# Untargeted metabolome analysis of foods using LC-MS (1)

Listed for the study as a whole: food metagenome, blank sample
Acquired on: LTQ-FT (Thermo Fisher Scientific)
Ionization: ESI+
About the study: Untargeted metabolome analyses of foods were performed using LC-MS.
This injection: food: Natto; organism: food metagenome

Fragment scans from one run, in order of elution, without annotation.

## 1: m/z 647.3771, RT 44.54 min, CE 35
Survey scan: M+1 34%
MZ  rel. int. [%]
629.1984  11.63
482.3820  3.67
463.3235  7.02
364.2299  100.00
346.2440  5.03
199.0522  4.03

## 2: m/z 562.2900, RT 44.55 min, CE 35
MZ  rel. int. [%]
544.2387  43.75
526.2417  6.88
431.1453  36.47
413.1072  7.04
360.1489  5.14
300.2045  100.00
169.0031  5.57

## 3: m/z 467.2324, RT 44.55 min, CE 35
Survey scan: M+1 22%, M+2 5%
MZ  rel. int. [%]
449.2559  13.18
421.1165  5.77
373.1651  3.08
354.1929  10.19
318.2069  21.31
261.0325  100.00
233.1786  27.59
207.0693  4.49

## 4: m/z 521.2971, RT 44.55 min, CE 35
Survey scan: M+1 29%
MZ  rel. int. [%]
503.3397  17.87
408.2914  5.62
356.1805  64.21
295.1326  96.00
277.1183  100.00
259.0127  4.31
231.1721  12.54
227.0892  23.66
199.1443  6.40

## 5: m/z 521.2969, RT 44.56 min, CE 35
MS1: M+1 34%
MZ  rel. int. [%]
503.3007  13.95
502.4669  6.71
356.1978  56.30
295.1118  85.35
277.1563  100.00
259.0196  6.56
231.1566  12.74
227.0663  23.22
199.0541  6.63

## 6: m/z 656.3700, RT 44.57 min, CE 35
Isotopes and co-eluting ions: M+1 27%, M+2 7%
MZ  rel. int. [%]
638.4642  11.68
540.2710  9.53
475.1969  100.00
447.1832  32.03
430.4130  4.04
410.2366  4.41
394.2905  6.34
376.1088  9.86
362.1409  40.70
317.1425  5.87
279.2034  9.27
263.0910  14.11
235.1887  3.30

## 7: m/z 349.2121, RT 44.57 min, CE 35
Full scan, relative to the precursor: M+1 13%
MZ  rel. int. [%]
331.3294  3.46
156.0863  100.00

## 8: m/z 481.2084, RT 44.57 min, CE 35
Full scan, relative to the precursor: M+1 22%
MZ  rel. int. [%]
463.2672  11.24
462.2680  4.39
300.1110  4.73
277.0930  100.00
249.0673  19.98
205.0742  18.86
188.1594  10.52
186.0451  4.61

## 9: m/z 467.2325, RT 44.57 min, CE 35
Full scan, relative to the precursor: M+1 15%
MZ  rel. int. [%]
449.1953  10.22
421.2486  5.99
354.1468  9.38
318.1446  15.50
261.1241  100.00
245.0786  3.34
233.1616  24.00
207.0606  9.97

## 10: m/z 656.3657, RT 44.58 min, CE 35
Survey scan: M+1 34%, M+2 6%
MZ  rel. int. [%]
638.3154  14.56
637.6730  4.13
610.4561  3.53
540.3263  10.64
475.1608  100.00
447.2868  33.79
430.2300  5.70
410.2061  3.41
394.1141  9.44
376.0934  10.91
362.1231  37.18
317.2413  4.33
295.1376  3.08
279.1025  7.43
263.1002  11.57
235.2564  3.56

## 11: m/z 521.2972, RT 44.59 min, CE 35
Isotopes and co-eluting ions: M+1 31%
MZ  rel. int. [%]
503.3149  20.40
356.3316  60.06
295.0726  93.51
277.2166  100.00
259.1133  5.63
231.0743  12.23
227.1046  27.29
199.0955  7.31
166.0332  3.56

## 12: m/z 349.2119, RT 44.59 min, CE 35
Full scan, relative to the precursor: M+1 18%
MZ  rel. int. [%]
331.2016  4.99
303.2681  4.28
156.0646  100.00

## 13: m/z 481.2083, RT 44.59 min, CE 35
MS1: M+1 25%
MZ  rel. int. [%]
463.2864  8.84
277.0415  100.00
249.1677  20.31
205.1006  16.61
188.1501  6.12
186.0524  3.91

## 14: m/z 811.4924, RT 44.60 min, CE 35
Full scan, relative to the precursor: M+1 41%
MZ  rel. int. [%]
793.8722  73.00
793.2377  59.96
780.1762  100.00
775.5709  26.81
767.4061  33.45
747.4349  23.46
745.5959  47.75
738.4949  85.84
736.6078  93.99
698.4522  46.36
680.0817  70.56
662.6479  28.76
637.4154  40.33
628.1124  31.54
623.0599  48.14
587.6423  94.09
548.2607  35.57
525.6215  47.66
524.5592  24.99
502.4685  37.60
496.9014  37.92
479.3907  32.37
396.3985  32.81
385.3460  79.54
340.3508  60.21
326.2256  42.14
268.2849  32.57
262.1556  27.03

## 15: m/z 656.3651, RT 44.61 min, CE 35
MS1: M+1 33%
MZ  rel. int. [%]
638.1581  16.99
610.4671  3.09
541.1946  3.85
540.3311  9.47
524.4125  3.07
475.2024  100.00
447.2749  36.50
430.2097  4.87
394.1365  8.67
376.1568  9.63
362.1539  38.72
317.2087  5.06
279.1154  4.31
263.0577  13.64
235.1814  3.64

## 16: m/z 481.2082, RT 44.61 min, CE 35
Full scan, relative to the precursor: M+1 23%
MZ  rel. int. [%]
463.2095  6.70
277.0603  100.00
249.0907  22.94
205.0574  24.13
188.1274  4.63
186.1667  4.89

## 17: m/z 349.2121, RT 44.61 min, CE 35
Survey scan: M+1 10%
MZ  rel. int. [%]
331.3135  5.93
303.1921  3.55
156.0502  100.00

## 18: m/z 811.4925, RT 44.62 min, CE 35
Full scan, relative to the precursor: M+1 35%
MZ  rel. int. [%]
799.5928  21.52
793.4869  48.66
759.6710  15.08
758.3866  19.52
754.6099  15.03
749.6838  42.11
736.8076  19.30
736.1616  100.00
733.1592  28.34
729.6157  20.76
718.1965  92.53
715.1642  15.42
698.4587  19.76
696.3336  15.52
694.4350  18.97
680.5436  12.34
678.3107  13.22
652.7875  32.93
652.0041  13.31
623.3760  26.56
619.3104  28.17
615.3224  13.20
590.0418  13.49
568.0411  12.72
554.6234  15.73
530.5389  15.97
436.4110  15.08
385.2749  38.82

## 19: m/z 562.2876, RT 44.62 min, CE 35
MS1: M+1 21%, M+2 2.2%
MZ  rel. int. [%]
545.3123  15.47
544.2967  34.89
526.2413  4.61
432.1342  7.62
431.1649  25.17
413.0908  4.32
360.0391  3.73
301.2827  14.97
300.2103  100.00
169.0423  4.04

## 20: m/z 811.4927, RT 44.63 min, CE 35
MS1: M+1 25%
MZ  rel. int. [%]
793.5788  8.39
786.7673  15.10
784.0407  5.80
779.5858  5.42
753.4586  7.37
736.4641  100.00
718.4123  28.69
708.6702  10.31
696.6356  5.51
694.5364  6.38
664.1790  9.97
649.6828  9.15
636.9052  22.01
625.1930  8.43
623.3975  37.38
619.2664  9.48
609.2602  6.65
605.3223  6.39
599.1500  8.29
591.4866  6.23
580.3224  7.86
524.1266  14.60
439.4735  8.52
422.9572  7.80
405.2144  7.53
385.2920  51.51
310.1908  5.94
210.8347  5.41

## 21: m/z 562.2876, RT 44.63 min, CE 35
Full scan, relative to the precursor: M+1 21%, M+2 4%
MZ  rel. int. [%]
545.3051  18.46
544.2553  35.30
526.2739  6.20
432.2322  8.41
431.1637  29.74
414.2148  3.02
413.1754  5.46
301.1978  18.54
300.2297  100.00
169.0254  5.27

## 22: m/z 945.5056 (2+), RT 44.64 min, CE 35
MZ  rel. int. [%]
1857.5031  25.00
1578.1025  3.96
1462.8942  9.75
1376.1455  3.81
1262.6450  15.09
1150.6847  6.37
1149.5717  22.40
1040.5317  7.28
1039.4827  27.49
1035.6375  12.55
1022.5721  15.88
1021.5688  20.17
1004.5211  9.61
964.5406  19.24
928.0556  6.23
927.4303  8.89
926.5563  11.25
909.5096  11.44
908.4086  7.53
855.3779  4.01
853.5084  7.37
852.5302  24.44
851.4764  100.00
838.3998  6.48
829.7961  4.35
820.4732  3.93
741.5192  4.69
723.4155  5.21

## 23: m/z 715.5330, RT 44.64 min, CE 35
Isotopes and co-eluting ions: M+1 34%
MZ  rel. int. [%]
707.7659  26.98
706.8082  44.17
699.3624  100.00
698.5552  77.59
697.9081  42.53
687.8784  37.77
683.0192  38.79
680.4705  43.60
671.8933  20.08
659.0081  25.20
651.9961  18.33
641.6826  31.88
623.6620  20.45
603.6285  26.29
602.9338  33.30
585.2951  66.16
570.0108  24.52
568.2568  32.93
567.2377  17.13
550.0109  21.48
543.5001  16.99
534.9189  17.08
512.2564  19.17
485.0851  19.73
472.2964  44.19
470.2611  49.17
399.1440  16.77
358.1970  20.78

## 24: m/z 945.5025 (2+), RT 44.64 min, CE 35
MZ  rel. int. [%]
1890.0145  9.69
1879.3336  8.87
1848.7328  41.43
1832.7487  34.20
1824.5099  83.94
1790.4535  78.86
1777.4767  11.17
1750.8986  15.33
1734.7937  8.42
1462.9272  19.38
1262.7317  25.56
1202.4375  8.77
1149.6139  30.64
1039.4702  50.29
1035.5547  22.08
1022.2704  14.36
1021.5081  20.31
1004.5667  9.63
964.5232  21.40
927.7116  15.21
926.4514  16.11
909.5157  17.05
891.3979  8.04
851.5545  100.00
828.9919  8.75
814.5974  9.07
789.6760  8.50
723.3774  12.48

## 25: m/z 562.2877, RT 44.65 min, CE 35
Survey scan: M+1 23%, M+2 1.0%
MZ  rel. int. [%]
545.3186  15.84
544.2822  38.21
527.2401  3.33
526.2327  5.87
432.1921  7.40
431.1436  28.86
413.1365  5.62
360.0351  3.45
301.2076  14.92
300.1722  100.00
168.9838  4.02

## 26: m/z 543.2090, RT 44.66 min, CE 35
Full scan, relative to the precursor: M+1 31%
MZ  rel. int. [%]
525.1082  19.74
507.1621  7.39
479.1970  6.03
412.2433  3.18
378.1728  100.00
360.0768  13.33
350.2568  43.26
342.2371  4.19
332.1536  11.10

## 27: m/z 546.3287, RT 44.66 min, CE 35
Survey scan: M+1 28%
MZ  rel. int. [%]
537.4818  3.61
536.5981  6.54
528.3094  16.91
527.2177  6.27
493.8362  3.94
433.3428  4.01
431.2895  3.96
415.2161  5.90
414.2129  9.04
381.1948  10.39
380.1732  5.60
374.1721  3.60
334.2858  100.00
320.2808  10.47
169.0184  4.78

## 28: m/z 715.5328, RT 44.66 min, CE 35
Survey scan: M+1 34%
MZ  rel. int. [%]
707.4360  16.70
706.7501  22.05
699.3843  45.09
698.4213  100.00
695.1657  41.75
694.0173  16.74
679.9758  19.49
656.1869  23.11
643.2019  25.20
610.2603  17.52
596.9157  37.60
587.0569  18.15
585.4550  85.45
580.4123  15.77
568.3626  21.92
567.4442  27.20
544.0245  16.30
530.3218  16.25
512.3889  29.98
473.1677  29.57
472.3340  17.98
469.8729  25.37
454.4128  16.63
441.8907  17.93
434.0417  16.53
429.1877  17.88
244.1110  34.13
227.1688  19.02

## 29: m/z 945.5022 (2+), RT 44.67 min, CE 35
MZ  rel. int. [%]
1493.7479  6.02
1463.8108  5.98
1375.7101  5.54
1263.7809  7.54
1262.6624  11.33
1150.7942  8.92
1149.6619  26.64
1040.6184  11.51
1039.5305  23.44
1036.5503  5.27
1035.6133  12.89
1022.5527  16.38
1021.5105  16.39
1004.4844  5.41
965.7158  4.68
964.5229  19.92
927.7047  10.89
926.5256  12.30
909.3355  6.07
908.4530  7.86
855.1885  5.19
853.7419  8.41
852.5087  27.51
851.5004  100.00
838.4509  6.59
789.5380  6.24
741.3903  4.51
723.3718  6.34

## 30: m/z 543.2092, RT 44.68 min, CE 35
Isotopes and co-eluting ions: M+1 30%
MZ  rel. int. [%]
525.2423  16.75
507.1059  7.93
479.1940  6.22
378.0908  100.00
361.2096  3.22
360.0439  13.66
350.1625  47.66
342.2634  3.03
332.1342  8.79

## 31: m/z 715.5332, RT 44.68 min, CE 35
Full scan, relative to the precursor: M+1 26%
MZ  rel. int. [%]
707.0584  89.65
698.7061  58.11
698.0529  54.74
685.4349  55.62
684.4484  52.69
680.9575  62.60
672.1154  33.45
671.4299  28.08
670.3329  28.54
650.3997  30.74
649.7327  31.93
647.1732  33.50
633.8660  28.86
624.9026  32.37
601.1168  22.71
597.4669  20.81
585.3014  100.00
584.5551  29.88
579.2535  25.10
578.3770  21.83
568.2398  20.02
567.0795  31.74
512.3371  24.35
473.1380  68.41
471.3534  29.37
358.2202  36.08
343.2608  24.15
244.2764  50.98

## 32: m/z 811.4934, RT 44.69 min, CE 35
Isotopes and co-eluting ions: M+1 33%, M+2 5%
MZ  rel. int. [%]
794.3649  22.18
737.4365  48.22
736.4440  100.00
718.4754  24.89
713.6660  6.94
699.1953  12.39
691.0108  7.43
681.5912  40.06
680.9855  31.30
638.6559  7.32
623.4471  42.75
619.5931  21.36
618.9178  11.14
613.2512  9.80
599.3398  28.88
595.4474  7.37
591.3373  7.28
576.8934  6.59
552.5814  7.92
540.2634  7.16
524.4807  16.21
522.2982  7.61
517.5282  6.46
494.7161  6.43
481.2483  6.77
471.3743  27.47
385.3125  64.21
310.2218  11.12

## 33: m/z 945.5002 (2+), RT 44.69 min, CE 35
MZ  rel. int. [%]
1891.0784  5.87
1818.9283  6.71
1462.7380  10.02
1375.7936  9.45
1262.6272  7.97
1149.5955  28.32
1039.4373  27.51
1035.4916  11.23
1022.5676  17.59
1021.5516  13.11
964.5303  21.77
928.1808  6.09
927.3881  10.63
926.4196  9.58
913.6937  4.79
909.4055  7.59
908.4316  8.75
891.4583  4.33
855.4532  6.54
853.4484  7.39
851.5544  100.00
838.3693  4.20
813.6158  4.65
796.2304  3.97
780.5224  4.22
741.4016  6.69
696.1786  5.84
685.4604  3.99

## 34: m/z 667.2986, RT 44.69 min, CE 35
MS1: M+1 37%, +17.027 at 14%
MZ  rel. int. [%]
649.2189  5.49
648.3748  4.02
635.2944  100.00
631.4326  5.64
617.2656  8.54
599.2687  3.17
591.4477  3.18
510.2161  17.59
452.2217  4.73

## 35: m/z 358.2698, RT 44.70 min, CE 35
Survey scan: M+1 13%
MZ  rel. int. [%]
227.0174  100.00
199.0603  12.51

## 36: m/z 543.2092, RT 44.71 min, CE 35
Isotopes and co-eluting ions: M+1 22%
MZ  rel. int. [%]
525.3074  14.92
524.2928  3.19
507.2402  8.54
479.1639  5.27
425.2678  3.02
412.2825  4.39
378.0628  100.00
359.9994  9.85
350.1431  41.97
342.0457  4.44
332.1263  11.63

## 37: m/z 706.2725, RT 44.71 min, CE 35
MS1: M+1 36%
MZ  rel. int. [%]
688.3781  39.87
687.5154  15.11
682.8972  3.36
660.2067  5.45
643.4452  3.77
642.3290  3.44
640.8985  3.97
633.3502  3.55
614.2186  3.18
590.0535  9.67
575.6754  6.65
559.3600  4.44
543.2993  7.79
541.2689  100.00
525.1835  6.74
524.3776  3.65
523.2490  8.47
513.2633  59.18
505.3790  4.61
503.3391  3.64
496.2062  7.28
495.2209  32.91
394.1986  31.81
378.1411  27.81
333.1202  4.53
313.2336  8.10
311.2103  8.06
283.1183  6.97

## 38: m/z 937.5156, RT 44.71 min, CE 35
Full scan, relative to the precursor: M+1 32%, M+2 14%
MZ  rel. int. [%]
919.4730  9.12
822.5580  39.38
804.4168  10.49
767.4319  100.00
749.4488  3.39
721.5198  11.06
709.3039  8.97
708.3470  3.53
652.3434  8.86
634.4492  5.13

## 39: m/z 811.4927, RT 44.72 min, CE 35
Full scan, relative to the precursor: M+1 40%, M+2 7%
MZ  rel. int. [%]
795.3491  3.74
794.3336  9.14
737.5693  32.40
736.4021  100.00
719.3914  3.74
718.4480  18.80
708.5927  3.26
681.4758  31.54
662.2525  3.32
653.2529  3.79
637.6892  3.36
631.0106  3.70
624.3486  5.91
623.2628  26.49
620.3452  5.77
619.2252  12.59
595.3422  3.42
568.3277  3.99
564.4727  3.66
524.3217  6.35
506.2350  7.82
471.4304  17.38
427.2748  5.70
386.2769  6.15
385.2576  60.21
340.1647  5.39

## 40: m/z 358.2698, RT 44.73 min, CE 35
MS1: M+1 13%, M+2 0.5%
MZ  rel. int. [%]
227.0611  100.00
199.1092  12.51

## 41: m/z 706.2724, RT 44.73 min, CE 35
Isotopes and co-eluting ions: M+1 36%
MZ  rel. int. [%]
689.5287  3.02
688.3671  41.48
687.4630  11.33
670.2300  4.09
660.4563  5.24
642.2985  3.42
590.3419  5.61
589.5335  3.22
575.5015  3.34
559.3124  5.22
558.4278  4.14
543.2792  7.83
541.1677  100.00
525.3206  4.45
523.1524  13.23
513.3290  50.78
505.4435  4.87
503.3430  3.72
496.1512  7.44
495.1970  34.42
394.2109  34.40
378.1375  21.04
376.1921  3.12
350.1647  4.94
332.1447  3.03
313.2410  6.79
311.0763  12.68
283.2111  5.19

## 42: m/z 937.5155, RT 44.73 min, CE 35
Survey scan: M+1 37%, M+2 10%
MZ  rel. int. [%]
919.3748  16.72
822.5441  38.62
804.4078  13.82
767.4279  100.00
749.4671  4.23
721.4809  12.19
709.4139  7.21
708.5536  3.40
652.4369  13.24
634.4960  4.49

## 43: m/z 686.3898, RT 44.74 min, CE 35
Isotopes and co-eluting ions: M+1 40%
MZ  rel. int. [%]
677.1931  3.44
669.4932  6.55
668.4843  32.13
667.6243  12.10
650.3093  3.23
611.5191  3.82
570.3947  3.24
569.1823  3.05
568.3087  5.14
555.2704  53.32
553.5761  3.10
552.3339  3.17
539.3416  3.99
538.3281  4.25
457.4584  5.77
427.3198  30.22
359.1242  32.59
328.2496  100.00
296.1085  3.19
260.0832  9.37
197.0668  5.49

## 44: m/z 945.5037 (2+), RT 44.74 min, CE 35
MZ  rel. int. [%]
1875.4691  9.43
1846.0442  4.99
1818.4270  10.41
1793.3351  7.34
1788.4857  4.92
1493.7937  10.83
1292.4469  4.37
1262.4536  11.83
1149.4429  28.49
1039.5394  42.48
1035.4917  7.35
1022.3970  10.88
1021.4909  17.46
1004.5358  10.90
997.3823  8.76
964.6213  14.20
963.9155  4.25
928.3415  5.92
927.3517  8.56
926.4079  9.39
910.6066  4.93
909.4760  14.00
908.3952  10.18
881.5056  5.00
873.6729  4.81
852.7051  10.43
851.5170  100.00
614.3162  5.57

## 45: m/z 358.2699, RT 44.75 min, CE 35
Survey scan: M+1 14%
MZ  rel. int. [%]
227.0093  100.00
199.0443  13.04

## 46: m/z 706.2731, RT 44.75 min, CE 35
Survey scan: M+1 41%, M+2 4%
MZ  rel. int. [%]
688.3692  44.97
687.3790  8.60
660.4258  6.82
643.2000  3.69
590.0769  13.16
575.5982  4.70
574.0704  3.65
559.2597  6.33
558.2369  4.40
543.2127  8.30
541.3020  100.00
540.6665  6.46
525.2711  4.39
523.1628  18.97
513.2469  63.13
505.2750  4.31
503.2398  4.43
496.1495  7.73
495.1840  32.13
394.2019  31.76
378.0927  33.30
376.4340  4.01
350.1331  5.42
349.3477  4.84
332.1636  3.59
313.1201  7.21
311.0530  13.31
283.2496  5.05

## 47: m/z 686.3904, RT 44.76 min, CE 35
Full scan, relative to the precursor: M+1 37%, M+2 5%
MZ  rel. int. [%]
669.3743  6.77
668.4003  20.47
667.6370  11.71
568.1511  4.34
555.4080  55.27
554.4022  5.60
539.3506  4.33
538.3029  4.04
527.3863  3.60
457.3643  6.51
456.2123  4.07
439.2202  3.69
427.3895  25.78
426.7184  3.11
359.1075  41.99
328.1970  100.00
260.1816  13.15
197.0742  5.48

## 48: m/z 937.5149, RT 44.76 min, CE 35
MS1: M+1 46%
MZ  rel. int. [%]
919.5604  10.33
822.4373  46.04
804.5828  10.58
767.4236  100.00
749.5060  4.82
721.5300  10.60
709.3589  7.59
652.4616  11.97
634.3272  4.95

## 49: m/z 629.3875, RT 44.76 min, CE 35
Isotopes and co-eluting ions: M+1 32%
MZ  rel. int. [%]
611.3957  41.87
610.5078  15.23
595.3454  3.50
593.2776  4.45
583.4166  8.62
516.0731  4.34
514.3406  5.78
513.4808  3.77
512.3346  4.52
510.1341  3.29
498.2856  56.79
497.3784  9.43
480.2866  7.26
470.4468  5.95
469.2667  3.52
447.3319  3.82
403.3702  22.03
402.7073  6.71
385.1613  11.10
383.2754  100.00
355.2733  63.77
338.0213  4.44
284.1700  16.00
272.1564  3.61
270.1747  9.94
247.1696  11.61
226.9865  12.40
199.1617  3.38

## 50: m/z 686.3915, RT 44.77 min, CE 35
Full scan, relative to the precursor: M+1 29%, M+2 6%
MZ  rel. int. [%]
669.3913  4.99
668.3631  23.74
667.2742  4.09
555.3604  55.57
554.2443  6.15
538.1699  3.34
427.3022  28.15
403.2584  3.56
359.1400  41.72
328.2141  100.00
260.1599  8.65
243.1195  3.18
197.0180  7.31

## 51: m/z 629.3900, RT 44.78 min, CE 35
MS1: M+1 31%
MZ  rel. int. [%]
616.8984  3.74
611.4467  41.48
610.3877  15.87
595.3414  5.83
593.3748  8.05
583.4124  10.03
576.2958  4.66
562.6324  5.00
540.2935  3.77
512.2557  4.62
510.3066  4.37
498.3889  55.47
497.5284  12.82
480.2892  6.40
470.3739  4.42
463.1520  4.57
447.4103  5.25
403.2156  28.37
385.3626  9.67
383.2016  100.00
355.2816  62.89
351.2941  3.81
284.1175  16.93
281.2057  4.63
270.1211  11.07
247.1388  21.72
227.1236  15.69
199.1561  6.16
